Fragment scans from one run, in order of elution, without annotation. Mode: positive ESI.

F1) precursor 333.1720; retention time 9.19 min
293.2011 13 / 293.1917 5 / 276.1018 100 / 261.0649 5 / 251.0882 3 / 203.1528 3 / 131.0819 3 / 93.0697 4

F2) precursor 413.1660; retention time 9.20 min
379.1849 45 / 373.2382 100 / 373.2232 44 / 372.1597 40 / 369.1306 56 / 363.1188 63 / 347.1432 69 / 332.1356 73 / 330.1508 39 / 309.2353 81 / 275.2068 44 / 256.2633 42 / 188.0900 39 / 173.1322 39 / 149.0327 50 / 135.0779 45 / 77.0439 39 / 66.0494 50

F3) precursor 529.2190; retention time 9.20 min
501.2081 51 / 468.2271 100 / 457.1363 54 / 441.2324 47 / 435.1333 56 / 433.2259 58 / 417.2123 46 / 406.1712 47 / 405.2386 95 / 393.0872 53 / 366.1547 63 / 340.1399 47 / 338.0713 75 / 295.1690 42 / 261.1002 59 / 253.2004 68 / 204.1696 51 / 167.0824 66

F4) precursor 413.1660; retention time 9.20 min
399.1283 62 / 385.1424 53 / 372.2111 77 / 365.1226 43 / 358.2024 55 / 357.2133 43 / 339.2048 53 / 313.1042 100 / 311.2843 52 / 308.2458 82 / 296.2249 43 / 252.1510 47 / 215.1411 45 / 190.1949 50 / 160.9910 68 / 159.0843 50 / 129.0572 73 / 110.0385 65

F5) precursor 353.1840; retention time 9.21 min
347.6832 25 / 311.2192 53 / 293.1775 29 / 271.2056 32 / 255.1655 37 / 255.1278 22 / 236.2057 56 / 225.8674 22 / 221.1589 33 / 214.1124 34 / 208.2100 100 / 201.1737 37 / 162.1019 22 / 152.1446 84 / 138.1323 41 / 135.0801 25 / 121.0973 24 / 81.0705 27

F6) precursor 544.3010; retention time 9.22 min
483.1832 46 / 445.2981 39 / 442.1213 48 / 401.7324 100 / 363.1797 70 / 354.2349 38 / 347.8788 43 / 344.1119 46 / 333.1706 42 / 327.1505 41 / 326.1178 41 / 315.0866 32 / 308.0607 37 / 285.1100 42 / 257.1112 34 / 223.1389 42 / 169.0420 32 / 124.0859 52

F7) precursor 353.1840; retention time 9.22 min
353.1816 66 / 248.0428 30 / 244.0859 45 / 240.1037 28 / 236.1978 100 / 208.2148 55 / 201.1447 27 / 195.1179 33 / 191.1455 30 / 185.1121 43 / 175.0026 28 / 143.1481 67 / 123.0910 77 / 121.1018 28 / 111.0849 29 / 108.0603 46 / 100.1148 69 / 95.0851 29

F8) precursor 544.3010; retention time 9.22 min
505.1333 38 / 490.3180 43 / 483.1914 63 / 480.5064 30 / 458.0591 32 / 417.3226 35 / 411.1305 89 / 403.2236 42 / 366.2393 31 / 353.1117 42 / 349.2625 32 / 333.2202 41 / 310.1492 33 / 303.1210 31 / 298.1534 36 / 296.1054 100 / 273.0854 46 / 124.1251 32

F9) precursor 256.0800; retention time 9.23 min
254.1021 28 / 242.1070 36 / 241.1814 30 / 241.0944 88 / 229.0963 38 / 228.0808 43 / 227.0873 52 / 227.0763 100 / 227.0640 71 / 215.1670 21 / 214.0699 55 / 213.0513 35 / 202.1339 42 / 157.1120 21 / 156.0521 21 / 129.0713 26 / 95.0902 23 / 95.0849 25

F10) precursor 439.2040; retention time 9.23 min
401.1648 7 / 358.1577 12 / 358.1458 11 / 357.1455 100 / 341.2055 6 / 327.1487 6 / 327.1358 6 / 311.1924 5 / 307.2645 6 / 278.1265 5 / 269.0732 5 / 259.1180 5 / 211.0730 5 / 177.1201 6 / 107.0916 5 / 83.0850 5

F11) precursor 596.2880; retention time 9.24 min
596.2823 100 / 590.3228 12 / 574.3288 29 / 568.3445 21 / 551.3906 16 / 550.1391 15 / 532.2973 15 / 483.2063 13 / 470.7170 16 / 453.2753 11 / 437.2592 12 / 424.2235 15 / 410.2566 16 / 355.1352 13 / 177.1163 14 / 130.0763 23 / 120.0911 13 / 89.0666 21

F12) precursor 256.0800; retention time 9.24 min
254.0990 19 / 242.1109 10 / 242.0761 15 / 241.1006 60 / 241.0855 14 / 230.1043 13 / 229.1405 11 / 229.0988 38 / 229.0920 12 / 227.0788 100 / 226.1299 14 / 214.1231 15 / 211.0510 13 / 196.1224 22 / 183.0664 18 / 171.1160 19 / 155.0598 23 / 153.0752 9

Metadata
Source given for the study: cover crops
Study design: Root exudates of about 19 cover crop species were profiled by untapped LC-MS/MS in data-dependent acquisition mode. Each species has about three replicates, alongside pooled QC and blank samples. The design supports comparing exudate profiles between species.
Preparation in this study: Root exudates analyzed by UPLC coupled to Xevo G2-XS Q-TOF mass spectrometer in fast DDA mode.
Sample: material: root exudate
Project: CoverCrop RootExudates LCMS/MS DDA
Keywords: cover crops
